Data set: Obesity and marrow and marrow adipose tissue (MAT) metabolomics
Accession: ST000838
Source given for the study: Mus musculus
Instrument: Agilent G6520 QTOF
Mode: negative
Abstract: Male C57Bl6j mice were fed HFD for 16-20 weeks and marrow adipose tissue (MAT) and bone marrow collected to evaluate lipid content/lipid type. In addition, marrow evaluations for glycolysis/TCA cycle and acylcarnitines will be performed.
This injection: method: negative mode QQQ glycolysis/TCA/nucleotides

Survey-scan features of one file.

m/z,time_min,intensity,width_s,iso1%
671.332,13.46,3.9e2,6,-
418.232,13.46,3.7e2,9,-
473.259,13.48,6.1e2,8,-
527.284,13.48,5.8e2,26,-
458.223,13.48,5.1e2,20,-
306.075,13.49,8.3e2,12,-
250.981,13.49,6.9e2,19,-
341.032,13.51,5.8e2,47,-
529.287,13.53,8.9e2,7,-
697.344,13.53,4.8e2,20,-
253.019,13.53,4.5e2,5,-
241.220,13.54,5.0e2,8,-
502.267,13.54,4.8e2,21,-
445.230,13.54,4.6e2,8,-
317.095,13.54,4.3e2,9,-
326.021,13.56,8.1e2,41,-
527.276,13.56,4.7e2,16,-
116.072,13.58,7.0e2,13,-
311.170,13.58,5.1e2,8,-
365.889,13.59,5.3e2,12,-
544.303,13.59,3.8e2,12,-
471.264,13.61,4.4e2,9,-
367.069,13.61,4.2e2,39,-
304.066,13.61,4.0e2,14,-
517.284,13.63,5.1e2,14,-
227.200,13.63,4.4e2,17,-
288.069,13.64,5.6e2,34,-
367.885,13.64,4.9e2,26,-
505.285,13.64,4.7e2,13,-
257.929,13.66,7.0e2,10,-
294.886,13.66,4.3e2,6,-
661.372,13.66,4.1e2,27,-
173.958,13.68,7.5e2,38,-
241.219,13.68,4.2e2,6,-
282.256,13.68,4.1e2,8,-
261.059,13.69,4.7e2,17,-
174.840,13.69,4.5e2,41,-
491.265,13.69,4.3e2,11,-
155.867,13.69,3.9e2,17,-
293.892,13.71,6.8e2,47,-
272.887,13.72,7.3e2,15,-
227.203,13.72,6.9e2,9,-
445.237,13.72,4.4e2,8,-
419.214,13.72,4.3e2,8,-
311.904,13.76,7.4e2,42,-
253.219,13.76,6.8e2,40,-
663.355,13.76,4.8e2,6,-
248.047,13.77,7.1e2,39,-
446.239,13.77,5.4e2,13,-
531.295,13.77,5.2e2,18,-
499.281,13.77,4.0e2,9,-
176.046,13.79,5.8e2,48,-
130.088,13.79,5.2e2,16,-
637.341,13.79,4.8e2,20,-
527.287,13.79,4.4e2,11,-
270.900,13.81,8.1e2,23,-
352.862,13.81,6.1e2,44,-
462.270,13.81,6.1e2,43,-
253.216,13.81,4.8e2,11,-
415.179,13.81,4.3e2,22,-
329.096,13.82,6.1e2,13,-
331.105,13.82,5.7e2,14,-
172.840,13.82,4.4e2,29,-
250.981,13.84,6.6e2,24,-
155.866,13.84,4.1e2,12,-
473.264,13.86,4.9e2,5,-
421.232,13.86,3.8e2,6,-
306.078,13.89,8.1e2,17,-
317.094,13.89,5.1e2,22,-
304.064,13.89,4.4e2,34,-
505.288,13.91,5.6e2,12,-
727.360,13.91,3.7e2,27,-
515.286,13.92,9.1e2,18,-
505.276,13.92,5.8e2,55,-
316.064,13.92,5.6e2,18,-
227.200,13.92,5.2e2,28,-
119.030,13.92,5.1e2,6,-
136.934,13.92,4.3e2,18,-
317.102,13.92,4.0e2,10,-
729.356,13.92,4.0e2,22,-
338.897,13.94,4.1e2,6,-
289.910,13.96,9.1e2,43,-
671.332,13.96,4.8e2,19,-
282.251,13.96,4.6e2,28,-
697.346,13.96,4.2e2,10,-
257.933,13.97,6.5e2,16,-
389.122,13.97,4.7e2,28,-
527.278,13.99,6.6e2,29,-
330.920,13.99,5.3e2,10,-
212.930,13.99,4.3e2,25,-
367.069,13.99,4.2e2,5,-
108.902,13.99,3.7e2,4,-
309.104,14.01,5.4e2,32,-
513.297,14.02,9.0e2,81,-
486.255,14.02,8.4e2,78,-
402.998,14.02,7.0e2,38,-
471.945,14.02,6.6e2,56,-
314.907,14.02,5.2e2,20,-
171.137,14.04,5.8e2,7,-
289.099,14.04,4.3e2,8,-
